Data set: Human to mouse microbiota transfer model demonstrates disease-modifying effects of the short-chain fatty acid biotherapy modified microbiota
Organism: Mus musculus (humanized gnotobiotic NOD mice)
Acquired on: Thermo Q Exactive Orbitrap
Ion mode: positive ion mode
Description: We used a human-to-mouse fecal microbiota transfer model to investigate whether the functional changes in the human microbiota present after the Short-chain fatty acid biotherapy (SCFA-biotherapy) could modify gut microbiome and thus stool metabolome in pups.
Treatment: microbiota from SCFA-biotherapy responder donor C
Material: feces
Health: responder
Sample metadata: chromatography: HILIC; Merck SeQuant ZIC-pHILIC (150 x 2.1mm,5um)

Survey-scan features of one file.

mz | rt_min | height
256.031 | 18.43 | 1.4e6
215.017 | 18.45 | 1.1e6
238.155 | 18.46 | 3.6e6
188.116 | 18.48 | 1.3e6
330.182 | 18.51 | 1.9e6
210.062 | 18.54 | 1.1e6
334.177 | 18.56 | 2.0e6
211.145 | 18.66 | 1.5e6
375.213 | 18.68 | 4.5e6
199.120 | 18.71 | 1.9e6
300.641 | 18.71 | 1.2e6
106.086 | 18.73 | 2.5e6
316.137 | 18.77 | 1.2e6
118.086 | 18.79 | 1.3e6
335.158 | 18.85 | 1.2e6
355.223 | 18.88 | 2.4e6
191.155 | 18.88 | 1.2e6
267.191 | 18.88 | 1.1e6
241.155 | 18.89 | 4.3e6
143.118 | 18.89 | 3.6e6
320.182 | 18.89 | 1.5e6
279.171 | 18.93 | 1.3e6
126.092 | 18.94 | 1.6e6
116.071 | 18.96 | 2.4e6
281.186 | 18.97 | 1.7e6
133.097 | 19.07 | 5.2e6
293.171 | 19.07 | 3.1e6
171.113 | 19.07 | 2.0e6
137.108 | 19.07 | 1.5e6
251.176 | 19.08 | 1.4e6
278.187 | 19.08 | 1.2e6
273.127 | 19.08 | 1.0e6
309.145 | 19.08 | 1.0e6
318.182 | 19.11 | 1.4e6
182.103 | 19.14 | 1.9e6
193.134 | 19.16 | 1.8e6
276.196 | 19.16 | 1.7e6
157.134 | 19.24 | 2.0e6
345.202 | 19.30 | 1.0e6
234.078 | 19.31 | 2.8e6
270.182 | 19.31 | 1.8e6
346.176 | 19.38 | 3.5e6
253.175 | 19.41 | 2.3e6
161.129 | 19.46 | 2.0e6
205.155 | 19.46 | 1.6e6
296.197 | 19.47 | 2.6e6
304.166 | 19.47 | 1.2e6
319.162 | 19.52 | 4.9e6
167.118 | 19.52 | 3.3e6
242.161 | 19.53 | 1.2e6
282.157 | 19.57 | 1.2e6
209.129 | 19.61 | 4.6e6
398.204 | 19.61 | 2.2e6
340.187 | 19.61 | 1.3e6
364.187 | 19.65 | 1.7e6
164.067 | 19.65 | 1.2e6
228.180 | 19.66 | 1.6e6
283.166 | 19.69 | 2.0e6
345.181 | 19.71 | 1.9e6
304.049 | 19.71 | 1.6e6
236.176 | 19.71 | 1.6e6
273.156 | 19.71 | 1.4e6
148.097 | 19.72 | 3.3e6
265.155 | 19.72 | 1.5e6
144.983 | 19.72 | 1.3e6
454.348 | 19.74 | 4.7e6
213.136 | 19.74 | 1.9e6
254.187 | 19.74 | 1.3e6
409.197 | 19.80 | 2.3e6
351.251 | 19.80 | 1.5e6
131.118 | 19.80 | 1.1e6
423.228 | 19.82 | 1.1e6
260.197 | 19.87 | 2.3e6
220.134 | 19.88 | 1.6e6
374.237 | 19.88 | 1.4e6
289.232 | 19.93 | 2.0e6
231.134 | 19.93 | 1.5e6
428.215 | 19.93 | 1.4e6
326.208 | 19.95 | 1.6e6
271.166 | 19.96 | 2.9e6
136.097 | 19.96 | 2.1e6
255.146 | 19.96 | 1.3e6
145.120 | 19.98 | 5.3e6
231.171 | 19.98 | 1.2e6
248.143 | 19.99 | 2.2e6
350.171 | 20.03 | 1.2e6
284.197 | 20.03 | 1.0e6
290.150 | 20.04 | 1.9e6
207.113 | 20.04 | 1.6e6
308.197 | 20.04 | 1.4e6
341.263 | 20.06 | 4.7e6
288.171 | 20.06 | 1.1e6
147.113 | 20.07 | 3.5e6
315.155 | 20.07 | 1.5e6
407.230 | 20.07 | 1.2e6
393.224 | 20.09 | 2.6e6
370.234 | 20.10 | 1.5e6
267.134 | 20.10 | 1.4e6
357.178 | 20.12 | 2.8e6
138.112 | 20.14 | 2.8e6
137.108 | 20.14 | 1.8e6
179.093 | 20.14 | 1.5e6
338.207 | 20.14 | 1.4e6
435.261 | 20.15 | 1.1e6
266.161 | 20.20 | 1.6e6
537.245 | 20.20 | 1.1e6
449.240 | 20.22 | 2.9e6
303.167 | 20.22 | 1.1e6
393.170 | 20.23 | 3.6e6
348.192 | 20.23 | 2.2e6
310.176 | 20.23 | 1.7e6
380.182 | 20.25 | 4.8e6
465.272 | 20.25 | 3.1e6
256.166 | 20.25 | 2.7e6
373.174 | 20.25 | 1.4e6
215.655 | 20.25 | 1.1e6
336.192 | 20.26 | 2.3e6
324.192 | 20.28 | 2.1e6
158.616 | 20.28 | 1.5e6
272.197 | 20.28 | 1.2e6
151.574 | 20.29 | 1.9e6
453.846 | 20.29 | 1.0e6
197.129 | 20.31 | 5.2e6
264.171 | 20.31 | 3.9e6
263.161 | 20.31 | 1.3e6
155.118 | 20.32 | 2.3e6
358.198 | 20.32 | 1.5e6
367.186 | 20.32 | 1.3e6
285.160 | 20.32 | 1.3e6
141.051 | 20.34 | 1.2e6
387.250 | 20.34 | 1.1e6
116.071 | 20.34 | 1.0e6
309.166 | 20.36 | 2.7e6
326.171 | 20.36 | 1.5e6
475.326 | 20.36 | 1.4e6
240.144 | 20.36 | 1.1e6
311.160 | 20.37 | 1.1e6
151.671 | 20.39 | 4.7e6
338.221 | 20.39 | 4.0e6
305.150 | 20.40 | 2.1e6
157.134 | 20.40 | 1.6e6
322.176 | 20.40 | 1.4e6
312.192 | 20.42 | 4.1e6
239.159 | 20.42 | 3.7e6
280.166 | 20.42 | 3.2e6
429.246 | 20.42 | 1.6e6
200.189 | 20.43 | 3.3e6
245.186 | 20.43 | 3.2e6
398.193 | 20.43 | 3.1e6
364.245 | 20.43 | 2.8e6
276.170 | 20.43 | 2.3e6
128.623 | 20.45 | 3.8e6
199.181 | 20.45 | 3.4e6
340.217 | 20.45 | 1.9e6
149.108 | 20.45 | 1.8e6
136.602 | 20.45 | 1.6e6
114.128 | 20.47 | 1.5e6
162.617 | 20.47 | 1.4e6
163.108 | 20.48 | 2.5e6
179.118 | 20.48 | 2.1e6
445.242 | 20.48 | 2.0e6
151.653 | 20.50 | 5.3e6
152.103 | 20.50 | 3.4e6
365.240 | 20.50 | 2.2e6
199.145 | 20.50 | 2.0e6
475.326 | 20.50 | 1.6e6
292.653 | 20.50 | 1.6e6
306.182 | 20.50 | 1.5e6
393.224 | 20.50 | 1.3e6
269.169 | 20.51 | 1.6e6
391.234 | 20.53 | 2.6e6
295.165 | 20.53 | 1.2e6
402.234 | 20.53 | 1.2e6
315.155 | 20.54 | 3.1e6
217.155 | 20.54 | 2.6e6
296.161 | 20.54 | 2.4e6
240.143 | 20.54 | 2.4e6
421.245 | 20.54 | 1.4e6
228.179 | 20.54 | 1.2e6
288.229 | 20.54 | 1.1e6
293.161 | 20.56 | 1.9e6
398.228 | 20.56 | 1.1e6
294.677 | 20.56 | 1.1e6
242.150 | 20.58 | 1.4e6
383.228 | 20.59 | 3.5e6
327.192 | 20.59 | 3.0e6
437.204 | 20.59 | 2.3e6
374.237 | 20.59 | 1.4e6
367.186 | 20.59 | 1.2e6
451.256 | 20.61 | 2.6e6
356.182 | 20.61 | 2.0e6
378.221 | 20.61 | 1.2e6
191.139 | 20.62 | 1.8e6
359.163 | 20.62 | 1.0e6
384.212 | 20.64 | 1.8e6
377.219 | 20.65 | 4.2e6
153.103 | 20.65 | 4.1e6
368.238 | 20.65 | 1.4e6
310.176 | 20.67 | 2.7e6
251.139 | 20.67 | 2.3e6
272.172 | 20.67 | 1.4e6
104.095 | 20.69 | 1.8e6
367.234 | 20.70 | 5.5e6
281.150 | 20.70 | 1.8e6
228.134 | 20.70 | 1.7e6
341.219 | 20.72 | 3.4e6
372.213 | 20.73 | 5.7e6
407.229 | 20.73 | 2.8e6
316.187 | 20.73 | 2.3e6
345.166 | 20.73 | 1.4e6
371.181 | 20.73 | 1.3e6
104.121 | 20.73 | 1.3e6
324.192 | 20.75 | 2.8e6
132.115 | 20.75 | 1.3e6
159.623 | 20.75 | 1.2e6
481.215 | 20.78 | 1.4e6
412.238 | 20.78 | 1.1e6
416.204 | 20.80 | 3.2e6
249.182 | 20.80 | 1.3e6
258.155 | 20.81 | 4.5e6
250.156 | 20.81 | 3.7e6
316.162 | 20.81 | 2.7e6
266.161 | 20.81 | 1.4e6
200.140 | 20.81 | 1.4e6
326.171 | 20.81 | 1.3e6
131.108 | 20.81 | 1.1e6
411.236 | 20.83 | 5.1e6
147.113 | 20.83 | 2.5e6
117.584 | 20.83 | 1.2e6
287.670 | 20.84 | 3.0e6
156.150 | 20.84 | 1.2e6
123.092 | 20.86 | 4.9e6
165.103 | 20.86 | 1.9e6
336.174 | 20.86 | 1.5e6
413.252 | 20.87 | 3.3e6
272.197 | 20.87 | 2.2e6
322.176 | 20.87 | 2.0e6
401.242 | 20.89 | 5.2e6
431.262 | 20.89 | 2.3e6
273.157 | 20.89 | 1.1e6
298.188 | 20.91 | 3.7e6
347.182 | 20.91 | 3.5e6
228.170 | 20.91 | 1.2e6
355.234 | 20.92 | 3.6e6
255.656 | 20.92 | 1.2e6
301.188 | 20.94 | 2.7e6
370.198 | 20.94 | 2.2e6
382.198 | 20.95 | 3.7e6
352.187 | 20.95 | 3.6e6
283.166 | 20.95 | 2.8e6
272.161 | 20.95 | 1.1e6
399.175 | 20.95 | 1.1e6
343.187 | 20.97 | 4.1e6
270.144 | 20.97 | 3.1e6
384.227 | 20.97 | 2.5e6
402.222 | 20.97 | 1.7e6
362.204 | 20.98 | 2.7e6
341.171 | 20.98 | 1.4e6
417.246 | 21.00 | 1.2e6
391.216 | 21.00 | 1.2e6
387.234 | 21.00 | 1.1e6
224.140 | 21.01 | 5.4e6
262.156 | 21.01 | 2.9e6
138.112 | 21.01 | 2.6e6
327.204 | 21.01 | 1.9e6
373.197 | 21.01 | 1.7e6
216.135 | 21.01 | 1.6e6
318.175 | 21.01 | 1.5e6
303.169 | 21.01 | 1.3e6
139.018 | 21.03 | 4.0e6
429.246 | 21.03 | 3.4e6
458.224 | 21.03 | 2.4e6
189.178 | 21.03 | 1.9e6
189.146 | 21.03 | 1.5e6
97.991 | 21.05 | 4.9e6
224.129 | 21.08 | 2.3e6
130.602 | 21.08 | 1.4e6
233.150 | 21.08 | 1.1e6
130.087 | 21.09 | 3.2e6
398.192 | 21.11 | 2.2e6
189.175 | 21.11 | 1.5e6
309.167 | 21.11 | 1.4e6
418.219 | 21.13 | 5.7e6
92.071 | 21.13 | 3.0e6
297.145 | 21.13 | 1.9e6
124.041 | 21.13 | 1.3e6
325.188 | 21.14 | 1.6e6
106.086 | 21.14 | 1.4e6
377.193 | 21.14 | 1.0e6
215.129 | 21.16 | 1.8e6
134.118 | 21.16 | 1.8e6
213.145 | 21.17 | 1.2e6
374.193 | 21.19 | 3.5e6
166.108 | 21.19 | 2.3e6
386.192 | 21.19 | 1.7e6
239.120 | 21.19 | 1.6e6
244.166 | 21.19 | 1.5e6
221.150 | 21.19 | 1.3e6
324.156 | 21.19 | 1.2e6
340.187 | 21.20 | 3.8e6
265.111 | 21.20 | 3.2e6
347.195 | 21.20 | 3.1e6
368.182 | 21.20 | 2.7e6
425.192 | 21.20 | 2.4e6
306.165 | 21.20 | 1.8e6
417.186 | 21.20 | 1.4e6
284.160 | 21.20 | 1.2e6
274.139 | 21.20 | 1.1e6
317.098 | 21.22 | 2.2e6
296.161 | 21.22 | 1.7e6
266.161 | 21.24 | 3.4e6
345.185 | 21.24 | 2.7e6
338.171 | 21.24 | 1.3e6
383.195 | 21.24 | 1.3e6
275.151 | 21.24 | 1.3e6
136.097 | 21.25 | 2.1e6
330.167 | 21.25 | 1.4e6
287.245 | 21.25 | 1.1e6
163.108 | 21.30 | 3.0e6
404.203 | 21.31 | 1.3e6
188.140 | 21.31 | 1.3e6
252.135 | 21.33 | 2.3e6
359.182 | 21.33 | 2.0e6
442.200 | 21.35 | 1.4e6
437.225 | 21.35 | 1.4e6
191.140 | 21.38 | 1.8e6
331.150 | 21.38 | 1.8e6
141.051 | 21.38 | 1.5e6
327.203 | 21.41 | 2.9e6
214.155 | 21.41 | 1.2e6
133.097 | 21.44 | 5.3e6
116.071 | 21.44 | 3.4e6
259.141 | 21.44 | 2.3e6
437.140 | 21.44 | 1.8e6
132.102 | 21.44 | 1.4e6
228.146 | 21.44 | 1.3e6
195.114 | 21.46 | 3.0e6
229.155 | 21.46 | 1.5e6
236.176 | 21.47 | 3.1e6
124.076 | 21.47 | 1.1e6
229.166 | 21.49 | 1.5e6
389.192 | 21.50 | 2.0e6
164.129 | 21.55 | 4.5e6
197.129 | 21.55 | 3.6e6
141.114 | 21.55 | 1.7e6
454.204 | 21.55 | 1.6e6
164.067 | 21.55 | 1.2e6
177.124 | 21.55 | 1.2e6
242.162 | 21.55 | 1.1e6
279.145 | 21.55 | 1.1e6
97.991 | 21.57 | 5.0e6
360.165 | 21.57 | 4.2e6
329.152 | 21.57 | 2.5e6
194.139 | 21.57 | 2.3e6
238.136 | 21.57 | 2.2e6
122.081 | 21.57 | 1.9e6
406.133 | 21.57 | 1.3e6
407.129 | 21.60 | 4.9e6
343.198 | 21.60 | 3.0e6
375.176 | 21.60 | 1.5e6
399.188 | 21.61 | 3.3e6
311.141 | 21.61 | 1.2e6
262.177 | 21.61 | 1.0e6
393.188 | 21.63 | 1.3e6
167.118 | 21.66 | 3.7e6
252.135 | 21.66 | 2.9e6
125.038 | 21.68 | 1.3e6
273.157 | 21.71 | 1.1e6
211.145 | 21.72 | 1.6e6
423.198 | 21.72 | 1.3e6
146.166 | 21.74 | 5.1e6
152.092 | 21.74 | 3.5e6
354.182 | 21.74 | 3.0e6
274.139 | 21.74 | 2.2e6
276.156 | 21.74 | 1.9e6
254.150 | 21.74 | 1.6e6
144.102 | 21.74 | 1.2e6
126.055 | 21.74 | 1.1e6
481.204 | 21.74 | 1.1e6
117.102 | 21.76 | 1.6e6
376.172 | 21.79 | 3.5e6
174.124 | 21.79 | 1.0e6
285.145 | 21.83 | 3.4e6
234.134 | 21.90 | 2.9e6
135.092 | 21.91 | 2.2e6
219.135 | 21.95 | 3.0e6
345.147 | 21.99 | 1.8e6
422.128 | 21.99 | 1.4e6
189.135 | 22.01 | 2.6e6
97.992 | 22.04 | 4.9e6
271.129 | 22.04 | 1.2e6
423.125 | 22.06 | 5.2e6
303.082 | 22.06 | 1.1e6
439.193 | 22.12 | 1.7e6
379.171 | 22.12 | 1.2e6
337.172 | 22.14 | 5.1e6
275.172 | 22.14 | 2.8e6
169.095 | 22.20 | 3.1e6
191.103 | 22.20 | 2.4e6
129.103 | 22.22 | 2.8e6
